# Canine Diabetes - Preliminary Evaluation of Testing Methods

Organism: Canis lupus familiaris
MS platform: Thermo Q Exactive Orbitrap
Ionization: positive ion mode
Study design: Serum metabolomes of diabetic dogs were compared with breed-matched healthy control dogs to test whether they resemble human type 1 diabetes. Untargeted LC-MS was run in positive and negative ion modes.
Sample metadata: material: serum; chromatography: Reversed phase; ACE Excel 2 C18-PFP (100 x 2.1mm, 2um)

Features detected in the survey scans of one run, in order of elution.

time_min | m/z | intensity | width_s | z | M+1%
0.81 | 257.046 | 4.5e5 | 1 | - | -
0.81 | 407.071 | 4.3e5 | 1 | - | -
0.81 | 237.107 | 3.4e5 | 1 | - | -
0.81 | 204.086 | 2.9e5 | 2 | - | -
0.81 | 190.042 | 2.6e5 | 2 | - | -
0.81 | 218.149 | 2.3e5 | 1 | - | -
0.81 | 160.096 | 2.1e5 | 2 | - | -
0.81 | 160.048 | 4.8e5 | 2 | - | -
0.81 | 105.104 | 3.7e5 | 2 | - | -
0.81 | 377.038 | 3.5e5 | 1 | - | -
0.81 | 361.064 | 3.1e5 | 1 | - | -
0.81 | 189.062 | 2.7e5 | 2 | - | -
0.81 | 252.068 | 2.5e5 | 1 | - | -
0.81 | 271.056 | 2.5e5 | 1 | - | -
0.81 | 173.092 | 2.2e5 | 2 | - | -
0.81 | 309.059 | 2.1e5 | 1 | - | -
0.81 | 260.560 | 2.0e5 | 1 | - | -
0.81 | 193.035 | 1.8e5 | 3 | - | -
0.82 | 81.033 | 1.2e6 | 3 | - | -
0.82 | 229.070 | 3.9e5 | 1 | - | -
0.82 | 91.027 | 2.7e5 | 3 | - | -
0.82 | 275.070 | 2.6e5 | 1 | - | -
0.82 | 177.087 | 1.9e5 | 3 | - | -
0.82 | 206.045 | 1.9e5 | 2 | - | -
0.82 | 373.060 | 1.8e5 | 1 | - | -
0.82 | 329.143 | 1.7e5 | 1 | - | -
0.82 | 181.538 | 1.7e5 | 1 | - | -
0.82 | 115.087 | 1.2e6 | 2 | - | -
0.82 | 191.102 | 8.4e5 | 2 | - | -
0.82 | 184.063 | 8.2e5 | 2 | - | -
0.82 | 152.047 | 7.9e5 | 3 | - | -
0.82 | 87.044 | 5.8e5 | 4 | - | -
0.82 | 353.101 | 3.0e5 | 2 | - | -
0.82 | 192.046 | 2.9e5 | 1 | - | -
0.82 | 225.107 | 2.8e5 | 2 | - | -
0.82 | 383.062 | 2.4e5 | 1 | - | -
0.82 | 224.112 | 1.9e5 | 2 | - | -
0.82 | 271.068 | 1.8e5 | 2 | - | -
0.82 | 268.078 | 1.6e5 | 1 | - | -
0.82 | 192.035 | 1.3e6 | 2 | - | -
0.82 | 111.044 | 1.1e6 | 3 | - | -
0.82 | 147.065 | 1.1e6 | 5 | - | -
0.82 | 265.000 | 1.0e6 | 3 | - | -
0.82 | 146.081 | 9.1e5 | 2 | - | -
0.82 | 143.543 | 4.1e5 | 3 | - | -
0.82 | 114.055 | 3.5e5 | 5 | - | -
0.82 | 141.036 | 3.5e5 | 2 | - | -
0.82 | 214.065 | 3.4e5 | 2 | - | -
0.82 | 83.049 | 3.0e5 | 2 | - | -
0.82 | 258.094 | 2.8e5 | 1 | - | -
0.82 | 373.107 | 2.2e5 | 1 | - | -
0.82 | 263.992 | 2.1e5 | 2 | - | -
0.82 | 152.544 | 1.8e5 | 1 | - | -
0.82 | 180.068 | 1.7e5 | 1 | - | -
0.83 | 413.096 | 8.8e5 | 2 | 1 | 20
0.83 | 204.562 | 5.5e5 | 2 | - | -
0.83 | 132.035 | 4.7e5 | 3 | - | -
0.83 | 193.054 | 4.1e5 | 1 | - | -
0.83 | 382.055 | 3.9e5 | 1 | - | -
0.83 | 246.180 | 3.7e5 | 2 | - | -
0.83 | 111.055 | 3.1e5 | 4 | - | -
0.83 | 188.091 | 2.5e5 | 2 | - | -
0.83 | 134.044 | 9.0e5 | 2 | - | -
0.83 | 204.029 | 6.9e5 | 2 | - | -
0.83 | 275.134 | 6.8e5 | 2 | - | -
0.83 | 213.567 | 3.5e5 | 2 | - | -
0.83 | 254.971 | 3.3e5 | 2 | - | -
0.83 | 151.027 | 3.0e5 | 2 | - | -
0.83 | 176.060 | 2.3e5 | 2 | - | -
0.83 | 130.514 | 2.3e5 | 1 | - | -
0.83 | 136.042 | 1.9e5 | 1 | - | -
0.83 | 142.061 | 1.8e5 | 1 | - | -
0.83 | 102.055 | 1.1e6 | 2 | - | -
0.83 | 122.528 | 9.6e5 | 4 | - | -
0.83 | 133.049 | 4.0e5 | 4 | - | -
0.83 | 156.026 | 3.3e5 | 2 | - | -
0.83 | 274.080 | 2.5e5 | 2 | - | -
0.83 | 155.028 | 2.0e5 | 1 | - | -
0.83 | 364.090 | 1.9e5 | 2 | - | -
0.83 | 176.066 | 1.8e5 | 2 | - | -
0.84 | 118.050 | 6.4e5 | 1 | - | -
0.84 | 192.536 | 2.7e5 | 2 | - | -
0.84 | 173.042 | 2.4e5 | 4 | - | -
0.84 | 123.544 | 2.2e5 | 1 | - | -
0.84 | 119.069 | 5.4e5 | 2 | - | -
0.84 | 205.081 | 5.2e5 | 2 | - | -
0.84 | 111.020 | 2.3e5 | 2 | - | -
0.84 | 71.073 | 2.3e5 | 1 | - | -
0.84 | 160.034 | 1.0e6 | 1 | - | -
0.84 | 159.062 | 4.9e5 | 2 | - | -
0.84 | 226.056 | 3.9e5 | 3 | - | -
0.84 | 127.075 | 3.0e5 | 10 | - | -
0.84 | 154.026 | 2.2e5 | 2 | - | -
0.85 | 200.023 | 5.5e5 | 2 | - | -
0.85 | 384.143 | 3.4e5 | 1 | - | -
0.85 | 245.124 | 2.9e5 | 1 | - | -
0.85 | 211.043 | 1.1e6 | 2 | - | -
0.85 | 192.575 | 4.1e5 | 1 | - | -
0.85 | 196.042 | 3.1e5 | 1 | - | -
0.85 | 148.025 | 2.7e5 | 1 | - | -
0.85 | 273.072 | 2.5e5 | 1 | - | -
0.85 | 247.139 | 2.2e5 | 1 | - | -
0.85 | 365.104 | 1.2e6 | 2 | 1 | 21
0.85 | 257.073 | 7.8e5 | 2 | - | -
0.85 | 112.050 | 6.9e5 | 2 | - | -
0.85 | 134.027 | 6.8e5 | 2 | - | -
0.85 | 198.025 | 3.1e5 | 2 | - | -
0.85 | 188.175 | 2.6e5 | 2 | - | -
0.85 | 170.051 | 2.3e5 | 2 | - | -
0.85 | 458.185 | 2.2e5 | 1 | - | -
0.85 | 215.995 | 2.0e5 | 2 | - | -
0.86 | 103.050 | 4.6e5 | 3 | - | -
0.86 | 259.140 | 1.9e5 | 2 | - | -
0.86 | 89.035 | 3.7e5 | 100 | - | -
0.86 | 188.102 | 2.4e5 | 3 | - | -
0.86 | 149.018 | 2.3e5 | 1 | - | -
0.86 | 117.536 | 2.2e5 | 2 | - | -
0.86 | 137.526 | 2.1e5 | 1 | - | -
0.86 | 111.080 | 1.9e5 | 6 | - | -
0.86 | 151.047 | 5.4e5 | 2 | - | -
0.86 | 360.149 | 5.2e5 | 3 | 1 | 14
0.86 | 221.045 | 4.6e5 | 2 | - | -
0.86 | 97.028 | 3.6e5 | 4 | - | -
0.86 | 314.125 | 2.2e5 | 1 | - | -
0.86 | 235.092 | 2.0e5 | 2 | - | -
0.87 | 217.154 | 4.9e5 | 2 | - | -
0.87 | 88.076 | 3.9e5 | 11 | - | -
0.87 | 200.044 | 3.1e5 | 2 | - | -
0.87 | 211.551 | 2.6e5 | 3 | - | -
0.87 | 161.092 | 1.2e6 | 2 | - | -
0.87 | 102.091 | 2.2e5 | 3 | - | -
0.87 | 166.107 | 2.2e5 | 1 | - | -
0.87 | 104.034 | 2.1e5 | 1 | - | -
0.87 | 148.527 | 1.8e5 | 1 | - | -
0.87 | 226.118 | 1.8e5 | 2 | - | -
0.87 | 249.155 | 1.0e6 | 1 | 1 | 10
0.87 | 254.149 | 4.9e5 | 1 | 1 | 10
0.87 | 252.174 | 2.7e5 | 1 | - | -
0.87 | 112.062 | 2.2e5 | 2 | - | -
0.87 | 223.165 | 2.1e5 | 1 | - | -
0.88 | 106.086 | 1.1e6 | 2 | 1 | 5
0.88 | 181.154 | 3.8e5 | 1 | - | -
0.88 | 172.956 | 3.2e5 | 4 | - | -
0.88 | 154.058 | 3.0e5 | 3 | - | -
0.88 | 149.940 | 2.6e5 | 14 | - | -
0.88 | 107.587 | 2.6e5 | 2 | - | -
0.88 | 144.992 | 2.4e5 | 4 | - | -
0.88 | 143.106 | 2.2e5 | 4 | - | -
0.88 | 242.124 | 2.0e5 | 1 | - | -
0.88 | 265.022 | 2.0e5 | 3 | - | -
0.88 | 139.531 | 8.5e5 | 3 | - | -
0.88 | 104.034 | 2.6e5 | 2 | - | -
0.88 | 100.033 | 2.5e5 | 3 | - | -
0.88 | 183.076 | 1.6e5 | 2 | - | -
0.89 | 119.016 | 1.2e6 | 2 | 1 | 4
0.89 | 133.074 | 5.7e5 | 2 | - | -
0.89 | 231.144 | 5.5e5 | 3 | 1 | 10
0.89 | 136.042 | 5.3e5 | 2 | - | -
0.89 | 205.118 | 2.5e5 | 2 | - | -
0.89 | 245.135 | 1.6e5 | 2 | - | -
0.89 | 152.037 | 9.6e5 | 2 | - | -
0.89 | 98.057 | 3.6e5 | 2 | - | -
0.89 | 88.039 | 2.4e5 | 4 | - | -
0.89 | 88.521 | 1.8e5 | 3 | - | -
0.90 | 207.170 | 1.1e6 | 2 | 1 | 10
0.90 | 130.525 | 4.0e5 | 4 | - | -
0.90 | 339.037 | 2.2e5 | 2 | - | -
0.90 | 173.128 | 1.7e5 | 2 | - | -
0.90 | 91.027 | 4.9e5 | 4 | - | -
0.90 | 131.081 | 3.0e5 | 3 | - | -
0.90 | 154.084 | 1.8e5 | 2 | - | -
0.90 | 130.086 | 6.8e5 | 3 | - | -
0.90 | 90.091 | 2.8e5 | 2 | - | -
0.90 | 430.113 | 2.7e5 | 1 | - | -
0.90 | 160.071 | 1.9e5 | 2 | - | -
0.91 | 245.160 | 7.9e5 | 2 | - | -
0.91 | 136.507 | 2.0e5 | 2 | - | -
0.91 | 125.096 | 1.7e5 | 4 | - | -
0.91 | 81.521 | 9.1e5 | 5 | - | -
0.91 | 173.092 | 7.5e5 | 2 | - | -
0.91 | 198.018 | 4.7e5 | 2 | - | -
0.91 | 152.022 | 4.6e5 | 2 | - | -
0.91 | 164.037 | 3.4e5 | 1 | - | -
0.91 | 134.521 | 2.6e5 | 2 | - | -
0.91 | 142.024 | 1.2e6 | 2 | - | -
0.91 | 143.056 | 5.5e5 | 2 | - | -
0.91 | 86.071 | 4.8e5 | 2 | - | -
0.91 | 123.594 | 2.8e5 | 2 | - | -
0.91 | 186.980 | 2.5e5 | 21 | - | -
0.91 | 140.029 | 2.2e5 | 2 | - | -
0.91 | 127.086 | 1.7e5 | 3 | - | -
0.91 | 243.003 | 1.6e5 | 2 | - | -
0.91 | 152.584 | 1.6e5 | 2 | - | -
0.92 | 128.521 | 6.7e5 | 2 | - | -
0.92 | 212.100 | 2.7e5 | 3 | - | -
0.92 | 303.177 | 1.7e5 | 1 | - | -
0.92 | 211.043 | 8.9e5 | 2 | - | -
0.92 | 293.206 | 4.8e5 | 2 | 1 | 11
0.92 | 243.144 | 3.4e5 | 2 | - | -
0.92 | 71.024 | 2.0e5 | 2 | - | -
